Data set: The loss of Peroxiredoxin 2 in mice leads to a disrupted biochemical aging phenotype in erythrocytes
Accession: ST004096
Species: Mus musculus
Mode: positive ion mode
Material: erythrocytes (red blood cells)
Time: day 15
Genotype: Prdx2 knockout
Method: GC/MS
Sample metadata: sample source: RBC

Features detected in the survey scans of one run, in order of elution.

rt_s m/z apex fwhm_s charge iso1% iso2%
1048 429.3 1.4e5 5 - - -
1048 72.0 1.2e5 3 - - -
1048 324.3 1.0e5 1 - - -
1048 266.3 1.0e5 4 - - -
1048 268.1 8.3e4 2 - - -
1048 255.2 7.6e4 1 - - -
1048 279.4 6.6e4 2 - - -
1048 118.8 6.4e4 2 - - -
1049 120.0 6.2e4 2 - - -
1049 190.3 1.7e5 2 - - -
1049 149.1 1.6e5 1 - - -
1049 326.1 1.1e5 6 - - -
1049 197.2 1.1e5 3 1 24 -
1049 401.1 9.0e4 6 - - -
1049 415.2 8.1e4 3 - - -
1049 86.8 6.0e4 1 - - -
1049 269.1 9.4e4 2 - - -
1050 210.1 1.1e5 2 - - -
1050 165.1 6.1e4 3 - - -
1050 253.1 1.2e5 2 - - -
1050 130.9 8.1e4 4 - - -
1050 205.0 1.8e5 10 - - -
1050 71.5 7.7e4 2 - - -
1050 236.9 6.0e4 1 - - -
1050 119.3 6.0e4 3 - - -
1050 115.0 6.0e4 2 - - -
1050 266.6 9.3e4 2 - - -
1050 428.7 9.1e4 3 - - -
1051 105.2 6.1e4 1 - - -
1051 102.9 9.1e4 3 - - -
1051 133.9 6.1e4 2 - - -
1051 177.1 1.3e5 2 - - -
1052 195.2 9.7e4 2 - - -
1052 280.6 1.7e5 2 - - -
1052 280.0 1.8e5 4 - - -
1052 51.0 7.5e4 1 - - -
1052 223.0 7.0e4 2 1 26 -
1052 430.6 6.3e4 3 - - -
1052 284.2 6.2e4 2 - - -
1052 76.4 5.9e4 3 - - -
1053 265.2 1.6e5 2 - - -
1053 329.0 6.7e4 2 - - -
1053 429.2 2.2e5 13 - - -
1053 55.2 7.1e4 3 - - -
1053 71.9 1.3e5 4 - - -
1053 135.1 1.2e5 2 - - -
1053 97.0 8.3e4 2 - - -
1054 204.6 1.4e5 1 - - -
1054 416.2 6.3e4 2 - - -
1054 145.7 9.1e4 1 - - -
1054 220.7 1.1e5 4 - - -
1054 339.9 8.2e4 4 - - -
1055 279.1 8.1e4 3 - - -
1055 78.1 7.0e4 2 - - -
1055 417.2 6.0e4 1 1 30 -
1055 264.8 1.3e5 3 - - -
1055 146.3 1.2e5 1 - - -
1055 222.2 7.1e4 1 - - -
1055 431.2 6.6e4 2 - - -
1055 95.2 7.7e4 2 - - -
1055 203.6 6.2e4 4 - - -
1056 430.1 1.1e5 5 - - -
1056 239.1 7.5e4 3 - - -
1056 97.2 6.3e4 2 - - -
1056 57.2 6.0e4 2 - - -
1056 356.2 8.2e4 4 - - -
1056 223.1 6.8e4 3 1 21 -
1056 250.2 6.3e4 3 - - -
1057 132.1 7.6e4 2 - - -
1057 87.1 6.7e4 3 - - -
1057 189.3 6.4e4 2 - - -
1057 91.1 7.6e4 2 - - -
1057 205.1 1.9e5 6 - - -
1057 133.8 7.1e4 1 - - -
1057 190.0 6.8e4 2 - - -
1058 280.5 2.5e5 4 - - -
1058 339.2 6.6e4 2 - - -
1058 340.2 8.6e4 3 - - -
1058 146.3 8.4e4 2 - - -
1058 194.2 8.3e4 4 - - -
1058 219.0 7.1e4 5 - - -
1058 264.9 1.6e5 3 - - -
1058 204.2 1.1e5 2 - - -
1058 176.9 7.6e4 5 - - -
1058 119.1 1.3e5 2 - - -
1058 284.1 7.6e4 1 - - -
1058 189.0 6.7e4 2 - - -
1059 176.3 6.2e4 3 - - -
1059 415.2 1.2e5 4 - - -
1059 279.6 1.2e5 2 - - -
1059 249.1 9.5e4 4 - - -
1059 219.3 8.7e4 3 - - -
1059 250.1 6.2e4 3 - - -
1059 220.9 1.5e5 2 - - -
1060 134.2 8.4e4 7 - - -
1060 71.0 7.1e4 1 - - -
1060 190.3 1.5e5 2 - - -
1060 203.2 6.7e4 2 - - -
1060 55.2 7.8e4 5 - - -
1060 145.9 7.8e4 1 - - -
1061 416.2 6.1e4 1 - - -
1061 97.0 7.7e4 1 - - -
1061 401.1 7.3e4 2 - - -
1061 95.2 7.0e4 2 - - -
1061 344.0 6.0e4 2 - - -
1061 71.8 8.3e4 5 - - -
1061 417.1 7.1e4 2 - - -
1061 311.0 6.3e4 2 - - -
1061 284.0 7.2e4 1 - - -
1062 194.2 7.9e4 1 - - -
1062 503.1 6.0e4 4 - - -
1062 295.2 7.0e4 1 - - -
1062 161.1 6.1e4 2 - - -
1062 72.3 2.4e5 6 - - -
1062 133.2 2.4e5 3 - - -
1062 280.1 1.1e5 3 - - -
1062 223.1 7.0e4 2 - - -
1062 237.8 6.3e4 2 - - -
1062 399.0 7.3e4 2 - - -
1063 134.4 7.5e4 2 - - -
1063 96.5 1.9e5 1 - - -
1063 145.7 8.8e4 1 - - -
1063 340.3 7.6e4 2 - - -
1063 239.2 6.7e4 1 - - -
1063 105.1 6.3e4 1 - - -
1063 89.1 6.3e4 3 - - -
1064 220.6 8.5e4 3 - - -
1064 134.1 8.8e4 1 - - -
1064 293.2 5.9e4 3 - - -
1064 401.0 8.5e4 1 - - -
1064 222.2 7.9e4 2 - - -
1065 118.0 7.1e4 2 - - -
1065 69.0 6.0e4 2 - - -
1065 357.2 6.9e4 5 - - -
1066 430.1 1.1e5 2 - - -
1066 339.5 8.2e4 1 - - -
1066 115.0 6.7e4 3 - - -
1066 134.7 1.2e5 2 - - -
1066 344.1 8.3e4 1 1 35 -
1066 268.1 8.1e4 2 - - -
1066 414.9 6.5e4 4 - - -
1066 431.4 6.1e4 2 - - -
1066 192.4 1.2e5 2 - - -
1066 165.0 7.0e4 2 - - -
1066 97.0 8.4e4 3 - - -
1067 146.1 7.1e4 5 - - -
1067 133.9 5.9e4 4 - - -
1067 342.8 1.1e5 3 - - -
1067 105.1 7.6e4 2 - - -
1067 162.9 7.2e4 6 - - -
1067 251.0 1.0e5 4 - - -
1067 89.0 7.7e4 2 - - -
1067 249.5 6.4e4 3 - - -
1067 415.5 6.4e4 2 - - -
1067 70.9 5.9e4 3 - - -
1068 179.2 7.2e4 2 - - -
1068 146.5 1.4e5 2 - - -
1068 197.2 1.2e5 1 - - -
1068 71.3 8.2e4 4 - - -
1068 203.9 6.1e4 3 - - -
1068 190.0 7.3e4 3 - - -
1068 72.1 2.0e5 6 - - -
1068 178.1 6.3e4 1 - - -
1069 339.1 9.4e4 1 - - -
1069 121.2 8.2e4 1 - - -
1069 203.2 7.2e4 3 - - -
1069 188.6 7.0e4 2 - - -
1069 354.4 6.3e4 4 - - -
1069 266.1 1.1e5 3 - - -
1069 239.1 8.2e4 4 - - -
1069 489.3 6.7e4 2 - - -
1069 131.3 6.3e4 2 - - -
1069 103.1 6.6e4 3 - - -
1069 355.4 1.2e5 2 - - -
1069 431.1 8.7e4 1 1 34 -
1069 279.1 8.5e4 2 - - -
1070 279.9 1.2e5 2 - - -
1070 357.2 7.1e4 2 - - -
1070 269.0 8.3e4 1 - - -
1070 203.4 6.7e4 2 - - -
1070 220.1 6.3e4 2 - - -
1070 340.6 1.5e5 2 - - -
1070 326.1 1.3e5 8 - - -
1070 489.2 6.5e4 1 1 24 -
1071 190.4 1.6e5 2 - - -
1071 313.2 6.2e4 2 - - -
1071 195.1 8.6e4 3 - - -
1071 503.1 6.6e4 1 - - -
1071 280.3 1.4e5 5 - - -
1071 55.2 7.4e4 4 - - -
1072 189.1 8.0e4 5 - - -
1072 131.0 7.4e4 3 - - -
1072 146.1 7.3e4 3 - - -
1072 117.1 7.2e4 1 - - -
1072 210.1 1.2e5 3 - - -
1072 145.8 8.0e4 2 - - -
1072 431.3 6.1e4 2 - - -
1072 120.9 6.9e4 2 - - -
1073 78.1 6.3e4 3 - - -
1073 132.3 1.1e5 2 - - -
